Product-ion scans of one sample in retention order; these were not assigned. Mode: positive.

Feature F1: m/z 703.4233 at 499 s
strong (>30%): 407.187 703.422
weak (<5%): 133.083 184.070 393.209 408.191

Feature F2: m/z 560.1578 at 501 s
strong (>30%): 59.924 89.059 95.085 96.081 97.065 107.085 109.101 114.092 133.086 137.096 139.112 167.107 169.004 175.170 177.132 321.087 328.089 345.005 347.079 365.090 375.075 383.054 383.194 411.052 444.109 448.816 472.101
medium (5-30%): 149.096

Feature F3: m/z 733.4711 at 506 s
strong (>30%): 733.470
medium (5-30%): 435.219 437.235
weak (<5%): 89.059 128.922 133.085 184.072 258.106 393.204 407.184 425.482 436.221 438.231 519.274 575.751 610.254 659.461 712.659

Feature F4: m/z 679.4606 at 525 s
strong (>30%): 679.458
medium (5-30%): 184.073
weak (<5%): 104.106

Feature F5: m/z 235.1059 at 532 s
strong (>30%): 151.039 235.106
medium (5-30%): 111.053
weak (<5%): 152.042

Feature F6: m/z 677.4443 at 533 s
strong (>30%): 677.443
weak (<5%): 184.072

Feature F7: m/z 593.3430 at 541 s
strong (>30%): 279.096 513.338 557.364 593.340
medium (5-30%): 261.130 514.342 558.368
weak (<5%): 217.104 243.119 445.239

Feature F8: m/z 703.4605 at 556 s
strong (>30%): 703.460
medium (5-30%): 184.073 391.193
weak (<5%): 89.059 90.079 108.034 114.125 119.882 149.994 174.177 202.101 233.192 245.948 259.074 265.997 320.052 343.131 392.194 393.206 411.859 414.925 490.829 575.319 584.167 688.362

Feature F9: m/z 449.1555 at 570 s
strong (>30%): 421.133 426.138 444.149
medium (5-30%): 383.096 403.122 408.126 449.155
weak (<5%): 365.087 385.110

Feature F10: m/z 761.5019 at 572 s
strong (>30%): 761.500

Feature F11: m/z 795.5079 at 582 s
strong (>30%): 795.504
weak (<5%): 795.631 795.687

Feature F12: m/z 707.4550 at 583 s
strong (>30%): 707.452

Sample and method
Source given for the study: environmental samples
Acquired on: LTQ Orbitrap Elite
Material: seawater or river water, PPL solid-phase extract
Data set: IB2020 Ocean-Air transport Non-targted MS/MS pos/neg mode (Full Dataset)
